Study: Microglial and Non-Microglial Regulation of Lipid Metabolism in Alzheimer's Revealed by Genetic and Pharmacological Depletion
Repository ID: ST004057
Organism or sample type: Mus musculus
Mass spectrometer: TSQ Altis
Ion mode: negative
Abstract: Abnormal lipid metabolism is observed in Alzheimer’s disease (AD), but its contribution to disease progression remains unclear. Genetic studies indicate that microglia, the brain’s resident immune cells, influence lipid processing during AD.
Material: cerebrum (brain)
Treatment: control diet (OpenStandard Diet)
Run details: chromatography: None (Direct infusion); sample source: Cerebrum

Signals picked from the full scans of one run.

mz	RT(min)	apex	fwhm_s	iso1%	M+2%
642.9	0.08	6.1e4	7	-	-
664.2	0.08	5.8e4	2	-	-
624.3	0.08	5.7e4	4	-	-
594.0	0.08	4.5e4	5	-	-
831.2	0.08	4.4e4	4	-	-
909.7	0.08	4.2e4	5	-	-
940.0	0.08	4.1e4	8	-	-
568.4	0.08	3.7e4	4	-	-
641.2	0.08	3.1e4	7	-	-
869.4	0.08	5.4e4	3	-	-
613.8	0.08	4.1e4	6	-	-
826.1	0.08	3.8e4	5	-	-
930.5	0.08	3.7e4	7	-	-
511.4	0.08	2.8e4	3	-	-
694.6	0.09	8.9e4	10	-	-
718.1	0.09	5.4e4	4	-	-
703.8	0.09	5.3e4	9	-	-
649.2	0.09	4.2e4	3	-	-
957.1	0.09	3.7e4	4	-	-
935.5	0.09	3.6e4	5	-	-
978.6	0.09	3.1e4	6	-	-
552.3	0.10	3.4e5	3	-	-
671.6	0.10	7.8e4	2	55	-
843.7	0.10	5.2e4	5	-	-
785.3	0.10	4.8e4	5	-	-
675.1	0.10	4.6e4	4	-	-
970.2	0.10	3.5e4	3	-	-
685.5	0.11	9.0e4	13	-	-
691.3	0.11	5.6e4	5	-	-
735.6	0.11	4.9e4	6	-	-
507.4	0.11	4.9e4	3	-	-
776.1	0.11	3.9e4	4	-	-
567.7	0.11	3.5e4	7	-	-
782.5	0.12	1.1e5	2	-	-
807.9	0.12	1.0e5	4	-	-
757.4	0.12	5.7e4	3	-	-
635.7	0.12	5.1e4	4	-	-
657.6	0.12	4.6e4	6	-	-
855.5	0.12	3.5e4	7	-	-
951.7	0.12	3.4e4	10	-	-
995.6	0.12	2.6e4	6	-	-
533.8	0.12	2.5e4	4	-	-
953.5	0.12	2.4e4	8	-	-
500.3	0.13	7.4e4	3	-	-
591.6	0.13	7.1e4	4	-	-
505.6	0.13	6.8e4	10	-	-
566.3	0.13	6.5e4	5	-	-
667.5	0.13	6.4e4	4	-	-
801.8	0.13	5.6e4	4	-	-
842.2	0.13	5.4e4	2	-	-
873.9	0.13	5.2e4	2	-	-
537.2	0.13	5.1e4	4	-	-
595.3	0.13	4.7e4	8	-	-
925.0	0.13	4.5e4	4	-	-
607.3	0.13	4.1e4	9	-	-
911.7	0.13	4.0e4	6	-	-
976.5	0.13	3.9e4	6	-	-
975.4	0.13	3.5e4	5	-	-
909.7	0.13	3.4e4	2	-	-
993.6	0.13	3.3e4	5	-	-
530.3	0.13	3.1e4	4	-	-
662.6	0.13	2.8e4	6	-	-
799.8	0.13	2.7e4	4	-	-
973.2	0.13	2.4e4	5	-	-
624.6	0.13	9.5e4	5	-	-
664.8	0.13	7.3e4	4	-	-
623.4	0.13	6.7e4	3	-	-
757.9	0.13	6.2e4	5	-	-
646.2	0.13	5.5e4	2	-	-
969.1	0.13	5.4e4	5	-	-
588.9	0.13	5.1e4	4	-	-
577.4	0.13	4.9e4	4	-	-
901.4	0.13	4.7e4	9	-	-
733.9	0.13	3.8e4	5	-	-
961.9	0.13	3.6e4	8	-	-
760.3	0.14	7.7e4	4	-	-
639.1	0.14	6.9e4	8	-	-
616.5	0.14	5.5e4	6	-	-
923.5	0.14	4.6e4	3	-	-
610.0	0.14	4.6e4	15	-	-
950.7	0.14	4.3e4	2	-	-
619.1	0.14	4.1e4	9	-	-
970.6	0.14	4.0e4	7	-	-
829.8	0.14	4.0e4	3	-	-
826.4	0.14	3.6e4	6	-	-
632.0	0.14	2.4e4	4	-	-
726.4	0.15	1.1e5	9	-	-
980.4	0.15	7.7e4	2	-	-
706.8	0.15	7.5e4	5	-	-
761.3	0.15	7.4e4	3	-	-
695.8	0.15	7.0e4	5	-	-
995.1	0.15	6.8e4	2	44	-
648.5	0.15	6.6e4	5	-	-
645.5	0.15	6.6e4	7	-	-
698.1	0.15	5.8e4	5	-	-
800.4	0.15	5.5e4	6	-	-
818.0	0.15	4.6e4	7	-	-
983.6	0.15	4.5e4	7	-	-
933.1	0.15	4.3e4	6	-	-
736.9	0.15	4.1e4	4	-	-
614.8	0.15	4.1e4	6	-	-
827.8	0.15	3.9e4	6	-	-
569.3	0.15	2.6e4	4	-	-
594.8	0.15	2.6e4	5	-	-
993.7	0.15	2.0e4	1	-	-
865.5	0.16	8.7e4	3	-	-
713.4	0.16	8.7e4	6	-	-
505.8	0.16	6.8e4	4	-	-
734.7	0.16	6.2e4	5	-	-
942.2	0.16	6.2e4	12	-	-
741.3	0.16	5.8e4	5	45	-
936.3	0.16	5.3e4	4	-	-
640.8	0.16	5.1e4	6	-	-
528.8	0.16	4.6e4	5	-	-
618.0	0.16	4.3e4	6	-	-
618.6	0.16	3.5e4	5	-	-
649.8	0.16	3.4e4	6	-	-
590.1	0.16	2.4e4	4	-	-
700.0	0.17	6.6e4	10	-	-
712.9	0.17	6.6e4	4	-	-
928.4	0.17	5.9e4	3	-	-
508.7	0.17	4.1e4	3	-	-
669.2	0.17	4.1e4	4	-	-
931.9	0.17	3.8e4	10	-	-
931.4	0.17	3.6e4	8	-	-
934.9	0.17	3.5e4	3	-	-
952.3	0.17	3.3e4	5	-	-
727.8	0.18	1.1e5	3	-	-
799.4	0.18	6.2e4	3	-	-
831.6	0.18	6.1e4	3	-	-
626.9	0.18	6.0e4	11	-	-
641.7	0.18	5.9e4	8	-	-
739.9	0.18	5.4e4	3	-	-
567.2	0.18	5.2e4	4	-	-
915.5	0.18	4.2e4	5	-	-
958.7	0.18	4.2e4	9	79	-
707.5	0.18	3.7e4	5	-	-
978.2	0.18	3.7e4	9	-	-
940.9	0.18	3.5e4	6	-	-
994.7	0.18	3.3e4	13	-	-
981.6	0.18	3.2e4	4	-	-
537.7	0.18	1.0e5	4	-	-
947.8	0.18	6.7e4	4	-	-
681.2	0.18	6.0e4	2	-	-
702.9	0.18	5.8e4	8	-	-
895.6	0.18	5.0e4	5	-	-
661.1	0.18	5.0e4	8	-	-
671.2	0.18	4.7e4	4	-	-
935.7	0.18	4.5e4	6	-	-
969.6	0.18	4.4e4	7	-	-
973.7	0.18	4.3e4	5	-	-
971.6	0.18	4.1e4	6	-	-
632.7	0.18	4.1e4	4	-	-
930.2	0.18	3.8e4	5	-	-
685.8	0.19	7.1e4	7	-	-
760.0	0.19	6.7e4	3	-	-
600.0	0.19	6.7e4	5	-	-
514.2	0.19	6.4e4	5	-	-
979.5	0.19	6.4e4	2	53	-
916.5	0.19	6.4e4	2	-	-
712.2	0.19	6.0e4	6	-	-
695.4	0.19	5.8e4	4	-	-
903.4	0.19	5.4e4	4	-	-
677.7	0.19	5.3e4	4	-	-
901.9	0.19	5.3e4	3	-	-
725.6	0.19	5.3e4	9	-	-
680.3	0.19	5.2e4	5	-	-
647.9	0.19	4.5e4	6	-	-
992.8	0.19	4.4e4	7	-	-
651.2	0.19	4.1e4	3	-	-
990.7	0.19	3.2e4	4	-	-
987.5	0.19	2.9e4	6	-	-
825.6	0.20	9.4e4	6	-	-
715.8	0.20	8.3e4	7	-	-
854.5	0.20	7.1e4	7	-	-
784.9	0.20	7.0e4	6	-	-
667.3	0.20	6.3e4	6	-	-
630.7	0.20	5.7e4	5	-	-
735.5	0.20	5.3e4	5	-	-
757.5	0.20	4.5e4	6	-	-
651.7	0.20	4.0e4	7	-	-
934.4	0.20	4.0e4	5	-	-
946.6	0.20	3.6e4	7	-	-
955.9	0.20	2.9e4	7	-	-
729.6	0.21	1.1e5	4	-	-
876.0	0.21	7.7e4	3	-	-
893.7	0.21	6.1e4	2	-	-
967.3	0.21	5.2e4	4	-	-
529.6	0.21	4.7e4	7	-	-
988.6	0.21	4.6e4	5	-	-
632.3	0.21	4.6e4	8	-	-
717.8	0.21	4.2e4	4	-	-
551.1	0.21	4.0e4	4	-	-
956.4	0.21	3.5e4	3	-	-
873.3	0.21	3.0e4	4	-	-
657.1	0.22	8.4e4	4	-	-
802.7	0.22	7.6e4	6	65	-
639.5	0.22	5.9e4	10	-	-
581.9	0.22	5.9e4	2	-	-
783.0	0.22	5.9e4	9	-	-
